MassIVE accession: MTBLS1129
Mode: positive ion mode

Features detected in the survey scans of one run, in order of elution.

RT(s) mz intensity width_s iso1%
157 562.295 2.6e3 2 -
157 715.497 2.6e3 3 -
157 749.728 2.4e3 2 -
157 373.214 7.2e3 2 35
157 261.795 4.0e3 1 -
157 587.183 2.9e3 2 -
157 460.836 2.6e3 2 -
157 587.304 2.4e3 3 -
157 392.187 9.4e3 2 43
157 384.201 4.3e3 2 45
157 177.138 3.2e3 6 -
157 395.196 3.0e3 2 39
157 403.176 2.2e3 2 -
158 457.047 7.6e3 2 -
158 304.209 6.6e3 2 -
158 574.694 5.8e3 2 -
158 574.291 4.5e3 1 -
158 574.893 3.8e3 2 -
158 717.865 3.3e3 2 -
158 843.718 2.8e3 2 -
158 843.884 2.7e3 3 -
158 456.848 1.3e4 2 -
158 456.645 9.0e3 3 -
158 570.806 8.0e3 2 -
158 574.495 6.5e3 3 -
158 570.554 6.2e3 2 86
158 457.247 3.8e3 2 -
158 259.038 2.9e3 2 -
158 717.611 2.6e3 2 113
158 733.843 3.7e3 2 68
158 320.123 2.8e3 2 -
158 790.242 2.3e3 2 -
158 592.939 2.3e3 2 -
158 478.564 2.2e3 2 -
159 285.203 2.7e3 2 -
159 677.786 2.2e3 2 -
159 190.089 5.0e3 2 -
159 617.916 3.5e3 1 -
159 677.494 2.8e3 3 -
159 677.349 2.6e3 3 -
159 617.714 3.4e3 2 -
160 393.208 1.5e4 3 17
160 388.253 1.5e4 2 15
160 371.225 7.8e3 2 -
160 360.213 2.3e3 3 -
160 494.930 2.2e3 2 -
160 593.906 1.1e4 2 -
160 594.107 9.2e3 2 -
160 593.707 7.5e3 2 18
160 594.307 5.7e3 3 -
160 742.129 5.1e3 2 -
160 495.257 4.9e3 3 -
160 495.089 3.8e3 2 64
160 741.879 3.4e3 3 123
160 594.511 2.9e3 2 -
160 216.950 2.3e3 10 -
160 494.269 8.4e3 3 30
160 494.019 8.1e3 2 55
160 658.354 4.6e3 3 106
160 236.070 2.9e3 4 -
160 706.084 2.3e3 3 -
161 699.355 6.8e3 2 53
161 699.103 4.8e3 2 112
161 667.100 4.1e3 3 -
161 666.843 3.7e3 2 100
161 368.696 3.5e3 2 -
161 387.155 3.7e3 2 -
161 282.907 3.1e3 7 -
161 241.995 2.3e3 5 -
161 272.183 1.7e4 3 -
161 336.191 3.8e3 3 -
161 377.146 3.7e3 2 -
161 167.549 3.0e3 64 -
161 215.125 1.1e4 4 -
161 450.504 8.3e3 3 -
161 450.249 8.2e3 2 52
161 605.309 7.6e3 2 64
161 616.297 3.1e3 3 -
161 717.865 2.8e3 2 -
162 328.158 1.0e4 2 31
162 450.498 7.9e3 3 -
162 627.296 4.6e3 3 64
162 599.996 4.1e3 3 94
162 246.170 3.8e3 2 -
162 306.145 2.7e3 2 -
162 718.114 2.6e3 3 -
162 663.520 2.4e3 2 91
162 477.616 2.3e3 2 80
162 147.091 1.1e4 4 12
162 787.367 5.8e3 3 54
162 830.596 4.2e3 3 -
162 830.200 3.8e3 2 -
162 630.096 2.8e3 2 -
162 830.002 2.7e3 2 55
162 638.966 2.4e3 2 -
162 915.446 2.4e3 2 -
162 967.430 2.3e3 3 -
162 948.962 1.4e4 2 -
162 766.561 1.2e4 2 -
162 947.962 1.1e4 2 -
162 766.359 9.8e3 3 -
162 766.766 8.5e3 2 -
162 957.946 7.3e3 2 -
162 957.695 6.1e3 2 108
162 506.626 6.1e3 3 87
162 766.966 6.1e3 2 -
162 787.378 6.0e3 3 52
162 766.161 4.1e3 2 -
162 958.445 4.0e3 2 -
162 330.204 3.8e3 2 -
162 793.187 3.8e3 2 -
162 787.118 3.5e3 2 144
162 767.165 3.4e3 2 -
162 793.377 3.4e3 3 -
162 830.796 3.0e3 2 -
162 793.581 2.9e3 3 -
162 774.154 2.7e3 3 -
162 630.301 2.6e3 2 -
162 773.949 2.5e3 3 -
162 686.353 2.5e3 3 72
162 953.700 2.5e3 2 109
162 792.982 2.4e3 2 -
162 763.363 2.3e3 3 -
162 207.125 2.3e3 2 -
162 638.972 2.2e3 3 -
163 830.394 4.2e3 3 -
163 953.950 3.6e3 2 59
163 346.196 2.6e3 3 -
163 957.443 2.3e3 2 -
163 474.236 3.4e3 2 72
163 755.370 2.5e3 3 -
163 755.570 2.4e3 3 -
163 755.773 2.2e3 2 -
163 749.375 9.9e3 2 49
163 749.624 9.5e3 2 -
163 749.121 6.4e3 2 -
163 402.746 4.5e3 2 54
163 755.363 2.4e3 3 52
164 516.307 6.5e3 2 52
164 640.326 2.6e3 3 74
164 491.932 9.7e3 2 74
164 737.389 4.3e3 3 84
164 298.045 3.3e3 3 -
164 578.803 3.2e3 3 100
164 504.581 2.6e3 3 -
164 573.301 2.2e3 3 -
165 637.312 1.5e4 2 97
165 478.990 6.9e3 3 -
165 487.722 4.9e3 2 59
165 487.973 4.8e3 2 33
165 649.961 3.4e3 2 99
165 304.150 2.9e3 2 -
165 556.297 2.9e3 2 87
165 431.229 5.6e3 2 -
165 400.583 2.9e3 2 -
165 538.783 1.9e4 2 -
165 432.278 1.8e4 2 -
165 538.532 1.6e4 2 80
165 437.234 1.2e4 2 18
165 539.282 6.0e3 2 -
165 431.026 4.9e3 2 -
165 415.254 4.6e3 2 -
165 717.703 4.5e3 2 111
165 431.429 3.7e3 2 -
165 506.270 3.4e3 4 -
166 441.181 1.2e4 2 19
166 300.197 7.6e3 3 35
166 463.162 4.4e3 2 -
166 298.040 3.1e3 8 -
166 566.832 2.6e3 2 58
166 343.129 1.6e4 2 14
166 360.236 5.4e3 3 22
166 263.138 2.6e3 3 -
166 256.954 2.4e3 2 -
167 492.650 7.8e3 2 -
167 615.558 5.4e3 2 -
167 492.848 5.2e3 2 -
167 456.235 2.7e3 3 43
167 493.051 2.2e3 1 -
167 248.223 1.6e4 2 -
167 492.449 5.2e3 2 -
167 734.717 3.1e3 2 -
167 397.229 3.0e3 3 56
167 663.890 2.3e3 2 80
167 456.484 2.3e3 2 -
167 61.008 2.2e3 41 -
167 442.925 3.6e3 2 99
167 615.309 3.6e3 2 99
167 441.787 2.6e3 3 -
167 583.309 2.4e3 3 109
167 230.889 2.3e3 21 -
167 282.903 3.3e3 2 -
167 882.564 2.7e3 2 45
168 257.979 8.2e3 4 -
168 82.014 3.1e3 55 -
168 328.222 3.0e3 3 -
168 446.238 2.4e3 1 -
168 472.774 3.8e3 2 60
168 462.254 2.6e3 2 -
169 257.975 7.7e3 22 -
